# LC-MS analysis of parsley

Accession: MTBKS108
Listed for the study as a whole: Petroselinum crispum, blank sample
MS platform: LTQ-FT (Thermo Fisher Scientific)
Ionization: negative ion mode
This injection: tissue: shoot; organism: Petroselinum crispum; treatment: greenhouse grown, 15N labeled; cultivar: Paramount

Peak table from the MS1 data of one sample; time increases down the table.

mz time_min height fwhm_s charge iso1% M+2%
237.061 12.00 1.7e4 11 - - -
327.119 12.03 8.9e4 12 1 11 -
489.159 12.07 7.2e4 15 1 24 -
195.051 12.07 5.1e4 21 1 9 -
195.051 12.07 4.6e4 23 1 10 -
405.143 12.07 4.5e4 10 - - -
399.190 12.07 4.3e4 8 - - -
387.127 12.07 2.8e4 10 - - -
417.138 12.07 2.4e4 10 - - -
650.056 12.07 1.9e4 15 - - -
526.239 12.07 1.8e4 17 - - -
651.225 12.07 1.7e4 19 1 27 35
237.062 12.10 3.9e4 21 - - -
215.033 12.10 3.3e4 11 - - -
215.033 12.10 2.8e4 15 - - -
417.125 12.10 2.8e4 10 - - -
333.049 12.10 2.0e4 12 - - -
535.151 12.10 1.8e4 12 - - -
651.211 12.13 6.9e4 13 1 20 8
581.620 12.13 2.3e4 17 - - -
526.230 12.13 2.2e4 26 - - -
650.046 12.13 2.0e4 17 - - -
613.933 12.13 1.8e4 24 - - -
225.062 12.17 5.5e4 23 1 8 -
225.061 12.17 4.3e4 23 1 10 -
405.125 12.17 1.8e4 15 - - -
217.048 12.17 1.7e4 11 - - -
147.043 12.21 5.8e4 19 - - -
329.122 12.24 7.5e4 15 1 12 -
217.048 12.24 3.8e4 11 - - -
227.077 12.34 1.0e5 14 1 7 -
195.051 12.34 3.9e4 20 - - -
217.049 12.34 2.9e4 10 - - -
279.049 12.34 1.8e4 20 - - -
409.156 12.38 3.7e4 10 - - -
529.130 12.38 3.1e4 16 - - -
581.618 12.38 2.1e4 12 - - -
181.072 12.42 9.1e4 12 1 7 -
419.141 12.42 4.2e4 24 1 12 -
491.187 12.42 3.2e4 8 - - -
687.255 12.42 3.1e4 10 - - -
873.260 12.42 2.8e4 10 1 39 -
1033.297 12.42 2.2e4 8 - - -
893.297 12.45 8.2e4 8 1 30 -
733.260 12.45 7.0e4 10 1 23 -
441.101 12.45 4.5e4 12 - - -
379.101 12.45 4.0e4 10 - - -
537.167 12.45 3.1e4 16 1 17 -
731.245 12.45 3.1e4 8 - - -
651.224 12.45 3.0e4 10 - - -
847.292 12.45 2.8e4 8 - - -
239.078 12.45 2.6e4 7 - - -
581.587 12.45 2.1e4 10 - - -
723.232 12.45 2.1e4 8 - - -
650.007 12.45 1.9e4 6 - - -
526.200 12.45 1.7e4 14 - - -
539.139 12.48 7.6e4 16 1 16 30
237.062 12.48 6.3e4 23 - - -
699.220 12.48 5.5e4 16 1 21 9
523.167 12.48 4.2e4 12 1 19 -
945.270 12.48 3.6e4 12 1 26 -
583.209 12.48 3.5e4 7 - - -
995.343 12.48 3.4e4 7 1 40 -
1053.337 12.48 2.8e4 19 1 41 -
883.269 12.48 2.7e4 10 - - -
539.183 12.48 2.4e4 7 - - -
751.249 12.51 9.3e4 12 1 24 9
245.065 12.51 7.0e4 14 - - -
743.246 12.51 3.5e4 12 1 33 -
347.120 12.51 3.3e4 25 1 15 -
1027.336 12.51 2.8e4 19 1 40 -
1155.381 12.51 2.5e4 10 1 45 -
207.051 12.51 2.4e4 27 - - -
1255.417 12.51 2.4e4 8 1 42 -
697.204 12.51 2.4e4 14 1 34 -
567.138 12.51 2.2e4 19 - - -
1043.308 12.51 2.2e4 12 1 34 29
853.198 12.51 2.2e4 8 - - -
1013.236 12.54 9.0e4 12 1 33 10
601.139 12.54 7.0e4 19 1 21 -
509.066 12.54 4.2e4 22 1 13 -
843.180 12.54 2.5e4 15 1 38 -
1105.308 12.54 2.4e4 14 1 37 -
526.208 12.54 2.0e4 22 - - -
1173.273 12.57 1.0e5 12 1 35 17
683.204 12.57 9.5e4 19 1 26 7
283.578 12.57 8.5e4 15 2 19 -
165.040 12.57 4.7e4 29 - - -
1245.401 12.57 4.0e4 11 1 44 -
243.049 12.57 3.6e4 10 - - -
1187.375 12.57 3.5e4 15 1 67 -
1415.457 12.57 2.8e4 11 1 57 -
189.389 12.57 2.3e4 11 - - -
1413.442 12.57 2.2e4 11 1 51 -
357.119 12.57 2.1e4 8 - - -
771.051 12.57 2.0e4 19 - - -
713.237 12.57 1.9e4 15 1 33 -
771.158 12.61 5.3e4 17 1 27 -
1173.380 12.61 4.2e4 11 1 44 19
1011.220 12.61 4.1e4 15 1 28 -
